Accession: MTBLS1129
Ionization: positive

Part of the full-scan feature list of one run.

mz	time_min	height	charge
700.439	4.14	4.2e3	-
584.192	4.14	3.8e3	-
871.281	4.14	3.7e3	2
693.221	4.14	3.6e3	-
709.248	4.14	3.5e3	-
583.366	4.14	3.1e3	3
576.857	4.14	3.0e3	-
601.706	4.14	1.2e4	3
593.546	4.14	1.1e4	3
708.645	4.14	9.6e3	-
717.451	4.14	8.4e3	-
709.638	4.14	7.9e3	-
709.838	4.14	7.8e3	1
709.046	4.14	6.7e3	-
718.642	4.14	6.5e3	1
717.853	4.14	5.7e3	-
709.436	4.14	5.7e3	1
593.377	4.14	5.6e3	-
893.544	4.14	5.1e3	-
598.210	4.14	4.8e3	-
590.873	4.14	4.0e3	-
710.631	4.14	3.4e3	-
881.050	4.14	3.3e3	1
595.530	4.14	3.2e3	-
601.053	4.15	1.2e4	-
717.653	4.15	8.8e3	-
601.542	4.15	8.7e3	3
833.473	4.15	7.9e3	2
892.305	4.15	7.6e3	-
718.444	4.15	7.0e3	-
892.560	4.15	6.8e3	-
600.714	4.15	6.5e3	2
602.536	4.15	6.0e3	3
727.449	4.15	5.3e3	1
718.246	4.15	5.1e3	-
833.215	4.15	5.0e3	2
717.250	4.15	4.7e3	-
594.049	4.15	4.5e3	-
601.384	4.15	4.3e3	-
903.813	4.15	4.2e3	-
904.549	4.15	4.0e3	-
718.843	4.15	4.0e3	-
903.061	4.15	3.4e3	2
904.800	4.15	3.4e3	-
810.597	4.15	3.3e3	-
892.059	4.15	3.3e3	1
719.436	4.15	3.3e3	-
718.051	4.15	3.2e3	-
893.295	4.15	3.2e3	2
605.382	4.15	3.2e3	3
608.219	4.15	1.2e4	3
609.045	4.15	1.0e4	3
600.882	4.15	1.0e4	3
616.382	4.15	9.8e3	3
608.882	4.15	8.5e3	3
726.458	4.15	8.2e3	-
726.256	4.15	8.1e3	-
727.248	4.15	6.7e3	1
726.656	4.15	6.6e3	-
608.056	4.15	6.2e3	3
609.874	4.15	5.8e3	3
615.386	4.15	4.9e3	-
914.315	4.15	4.4e3	2
734.861	4.15	4.3e3	-
735.854	4.15	4.2e3	-
726.053	4.15	4.1e3	-
727.049	4.15	4.1e3	-
782.566	4.15	4.0e3	-
612.719	4.15	3.8e3	3
727.648	4.15	3.7e3	-
989.999	4.15	3.4e3	-
987.587	4.15	3.3e3	-
598.046	4.15	3.2e3	-
612.882	4.15	3.1e3	-
615.559	4.16	1.0e4	3
615.728	4.16	9.8e3	-
623.064	4.16	9.3e3	2
735.063	4.16	6.5e3	-
735.463	4.16	5.4e3	-
736.051	4.16	5.3e3	-
914.566	4.16	4.7e3	-
744.268	4.16	4.5e3	1
745.061	4.16	4.4e3	-
925.323	4.16	4.3e3	2
617.376	4.16	4.3e3	-
925.572	4.16	4.2e3	-
624.549	4.16	3.7e3	-
915.811	4.16	3.5e3	-
736.452	4.16	3.3e3	-
988.711	4.16	9.2e3	-
623.721	4.16	8.5e3	-
623.890	4.16	8.1e3	-
622.896	4.16	8.1e3	3
743.868	4.16	7.0e3	-
616.217	4.16	6.5e3	3
744.067	4.16	6.3e3	-
744.860	4.16	5.0e3	-
736.251	4.16	4.8e3	-
936.575	4.16	4.7e3	-
622.729	4.16	4.3e3	-
936.330	4.16	4.0e3	2
616.062	4.16	4.0e3	-
753.070	4.16	3.6e3	-
620.222	4.16	3.6e3	-
753.861	4.16	3.5e3	-
744.660	4.16	3.4e3	-
937.566	4.16	3.2e3	2
630.234	4.17	8.2e3	3
630.398	4.17	7.6e3	2
752.672	4.17	5.8e3	-
988.883	4.17	5.7e3	-
752.871	4.17	5.6e3	-
761.680	4.17	4.7e3	-
761.472	4.17	4.7e3	-
753.662	4.17	4.4e3	-
990.941	4.17	4.1e3	-
630.069	4.17	3.8e3	-
624.384	4.17	3.4e3	3
630.732	4.17	3.3e3	-
948.574	4.17	3.3e3	2
947.338	4.17	3.1e3	2
631.062	4.17	7.3e3	3
637.740	4.17	6.9e3	2
645.079	4.17	6.8e3	-
637.573	4.17	6.3e3	3
638.398	4.17	6.3e3	3
762.465	4.17	4.1e3	-
947.584	4.17	3.7e3	-
762.670	4.17	3.4e3	-
638.075	4.17	3.3e3	-
637.401	4.17	3.3e3	-
644.742	4.17	3.3e3	-
375.235	4.17	3.1e3	-
645.734	4.18	6.5e3	3
644.910	4.18	5.8e3	3
653.076	4.18	5.0e3	-
652.412	4.18	4.9e3	2
645.568	4.18	4.5e3	3
770.485	4.18	4.2e3	-
958.594	4.18	3.2e3	-
562.498	4.18	3.2e3	-
771.476	4.18	3.1e3	-
771.273	4.18	3.0e3	-
652.248	4.18	5.1e3	3
653.237	4.18	5.0e3	-
660.410	4.18	3.9e3	-
219.896	4.19	3.5e3	-
562.350	4.19	3.3e3	-
659.585	4.19	3.3e3	3
659.755	4.19	4.2e3	-
667.092	4.19	4.0e3	-
667.745	4.19	3.5e3	-
213.146	4.20	3.6e3	-
856.189	4.20	3.2e3	-
257.975	4.21	5.5e3	-
471.183	4.21	1.6e4	1
861.737	4.21	4.9e3	2
357.136	4.23	4.4e3	-
266.174	4.23	3.2e3	-
287.131	4.23	1.8e4	-
289.129	4.23	5.5e3	-
163.052	4.23	4.8e3	-
830.215	4.24	8.3e3	-
829.963	4.24	7.9e3	2
829.710	4.24	4.5e3	1
282.903	4.24	4.0e3	-
237.002	4.25	3.1e3	-
307.180	4.26	7.1e3	1
147.040	4.26	3.0e3	-
314.136	4.27	5.6e3	1
356.077	4.27	3.2e3	-
290.074	4.28	9.3e3	1
439.159	4.28	4.9e3	-
247.244	4.28	1.7e4	1
231.907	4.28	6.4e3	-
439.164	4.28	4.6e3	-
427.267	4.29	4.4e3	-
202.216	4.30	1.0e4	1
398.341	4.30	1.9e4	1
858.483	4.31	6.1e3	-
353.228	4.31	5.1e3	-
369.194	4.31	3.6e3	-
858.232	4.31	6.2e3	2
857.984	4.31	3.5e3	1
245.138	4.33	4.4e3	-
199.182	4.35	1.7e4	1
918.309	4.35	3.0e3	-
272.936	4.36	8.9e3	-
262.236	4.36	6.4e3	-
231.907	4.36	6.3e3	-
886.504	4.37	3.6e3	2
245.135	4.40	8.9e3	-
226.215	4.40	3.3e3	-
246.151	4.40	1.3e4	1
163.074	4.40	4.4e3	-
202.013	4.40	3.4e3	-
323.082	4.40	3.2e3	-
244.229	4.40	3.1e3	-
216.098	4.41	3.5e3	-
210.185	4.43	3.7e3	-
282.903	4.44	4.3e3	-
239.969	4.45	1.0e4	-
187.055	4.46	3.2e3	-
282.907	4.47	4.0e3	-
901.708	4.48	3.7e3	-
272.933	4.49	1.0e4	-
901.834	4.49	3.6e3	-
316.055	4.51	1.4e4	-
280.098	4.51	7.7e3	-
100.112	4.51	4.2e3	-
181.122	4.54	3.2e3	-
557.218	4.56	4.1e3	1
282.903	4.58	4.4e3	-
265.190	4.60	4.2e3	-
603.529	4.60	3.4e3	-
287.173	4.60	1.1e4	1
603.535	4.62	3.3e3	1
367.136	4.63	8.8e3	1
250.177	4.65	1.2e4	-
141.958	4.65	5.3e3	-
362.190	4.68	5.0e3	1
301.076	4.68	4.1e3	-
257.979	4.68	5.6e3	-
219.896	4.68	4.6e3	-
169.045	4.69	5.3e3	-
271.188	4.70	9.2e3	-
344.212	4.72	4.9e3	-
247.179	4.72	3.4e3	-
308.125	4.74	5.1e3	-
231.910	4.75	6.2e3	-
169.044	4.75	4.9e3	-
418.262	4.75	4.6e3	1
165.045	4.75	4.5e3	-
156.041	4.76	5.4e3	2
236.999	4.77	3.7e3	-
359.289	4.78	7.1e3	1
260.166	4.78	3.4e3	-
169.046	4.81	5.4e3	-
257.979	4.81	5.3e3	-
353.156	4.83	3.7e3	-
272.936	4.84	9.6e3	-
603.530	4.84	3.2e3	-
257.975	4.84	5.2e3	-
418.262	4.85	3.9e3	-
236.999	4.85	3.4e3	-
309.132	4.86	8.8e3	1
475.242	4.86	4.3e3	1
255.157	4.87	4.3e3	-
260.925	4.87	3.3e3	-
261.110	4.87	3.2e3	-
231.907	4.88	6.6e3	-
171.137	4.90	3.4e3	-
272.933	4.91	1.0e4	-
256.266	4.91	3.1e3	-
240.232	4.92	6.6e3	-
301.285	4.93	1.3e4	1
282.907	4.93	4.4e3	-
318.297	4.94	4.1e3	1
939.847	4.97	3.9e3	-
344.218	4.97	3.3e3	-
940.010	4.97	3.2e3	-
90.506	4.98	5.2e3	-
616.173	4.98	3.2e3	1
260.925	4.98	3.2e3	-
385.306	4.99	8.7e3	-
288.291	4.99	8.3e3	1
358.227	4.99	3.5e3	-
208.943	5.00	4.9e3	-
88.953	5.01	2.0e4	-
198.940	5.01	1.4e4	1
188.919	5.01	1.2e4	-
151.035	5.01	6.6e3	1
280.098	5.01	6.5e3	-
167.012	5.02	2.0e4	-
158.960	5.02	9.7e3	-
603.536	5.02	3.7e3	-
176.971	5.02	3.3e3	-
231.907	5.03	6.6e3	-
272.257	5.04	7.1e3	-
218.151	5.04	4.6e3	-
171.992	5.05	4.2e3	-
216.950	5.05	3.5e3	-
257.975	5.06	5.2e3	-
219.899	5.06	4.0e3	-
236.999	5.08	3.2e3	-
257.979	5.09	5.0e3	-
443.231	5.10	6.6e3	1
535.205	5.11	1.3e4	1
318.106	5.11	8.8e3	1
282.903	5.11	4.5e3	-
219.896	5.12	4.4e3	-
191.152	5.13	4.7e3	-
163.052	5.13	6.5e3	-
82.014	5.13	4.3e3	-
257.975	5.14	4.6e3	-
254.249	5.16	9.2e3	-
348.989	5.17	4.3e3	-
348.214	5.17	4.7e3	-
350.986	5.17	4.2e3	-
214.252	5.18	1.8e4	1
185.117	5.18	4.4e3	-
790.554	5.18	3.3e3	-
282.907	5.19	4.8e3	-
419.240	5.19	3.6e3	-
272.936	5.20	9.9e3	-
257.979	5.20	4.7e3	-
388.304	5.20	4.2e3	1
165.046	5.20	3.4e3	-
256.299	5.21	5.9e3	1
288.291	5.21	3.2e3	-
603.531	5.22	3.7e3	-
409.255	5.23	4.4e3	-
228.267	5.23	3.9e3	-
168.023	5.23	3.3e3	-
239.966	5.24	1.2e4	-
165.047	5.24	3.6e3	-
344.279	5.24	4.3e3	-
255.945	5.25	1.9e4	-
169.046	5.25	5.5e3	-
219.896	5.25	4.3e3	-
257.975	5.26	4.8e3	1
129.979	5.26	3.6e3	-
184.003	5.27	1.2e4	-
238.216	5.28	4.8e3	-
839.263	5.29	5.7e3	-
839.858	5.29	3.9e3	-
839.669	5.30	5.5e3	-
846.853	5.30	3.5e3	-
839.462	5.30	6.0e3	-
839.659	5.30	5.3e3	-
257.979	5.30	4.7e3	-
847.054	5.30	3.4e3	-
256.954	5.31	4.2e3	-
839.869	5.31	3.5e3	-
847.045	5.31	3.4e3	-
174.127	5.33	2.0e4	1
209.189	5.34	4.7e3	1
298.274	5.34	1.1e4	1
320.256	5.34	3.9e3	1
168.028	5.35	3.7e3	-
324.237	5.36	8.7e3	1
257.975	5.40	4.6e3	-
453.170	5.41	6.6e3	1
603.535	5.41	3.8e3	-
236.999	5.41	3.2e3	-
437.193	5.42	1.8e4	1
514.313	5.42	3.4e3	1
415.211	5.42	6.3e3	1
514.319	5.42	4.2e3	1
215.092	5.43	5.1e3	-
362.173	5.44	5.8e3	-
219.896	5.44	3.5e3	-
268.264	5.45	1.0e4	1
238.109	5.45	1.7e4	2
268.261	5.45	9.9e3	1
307.128	5.45	6.1e3	1
521.218	5.45	5.1e3	1
414.322	5.45	3.2e3	-
325.138	5.46	7.8e3	1
159.077	5.46	6.7e3	-
482.323	5.46	4.9e3	1
282.907	5.46	4.3e3	-
288.200	5.47	1.0e4	1
301.133	5.48	3.4e3	-
282.903	5.49	4.2e3	-
337.233	5.49	4.6e3	1
293.210	5.50	9.7e3	1
395.325	5.50	5.9e3	1
370.295	5.50	4.1e3	-
468.309	5.50	3.5e3	1
226.145	5.51	3.3e3	-
231.910	5.51	8.3e3	-
345.883	5.51	8.3e3	-
77.039	5.51	4.4e3	-
272.936	5.52	1.0e4	-
257.979	5.52	4.6e3	-
457.232	5.52	4.6e3	1
167.549	5.52	3.5e3	-
73.532	5.52	3.4e3	-
539.207	5.52	1.3e4	1
279.092	5.53	9.0e3	-
231.907	5.53	6.0e3	-
531.265	5.54	5.0e3	1
318.300	5.55	1.6e4	1
272.200	5.55	1.2e4	1
258.281	5.55	5.1e3	1
256.168	5.55	4.2e3	-
282.903	5.57	4.5e3	-
288.200	5.58	1.5e4	1
272.933	5.59	9.7e3	-
455.385	5.61	1.3e4	1
239.969	5.61	1.1e4	-
175.133	5.62	6.1e3	-
273.955	5.62	4.2e3	-
355.286	5.62	1.4e4	1
382.317	5.62	9.8e3	1
104.107	5.63	9.3e3	1
321.131	5.63	4.3e3	1
490.288	5.63	3.9e3	-
253.633	5.63	7.4e3	-
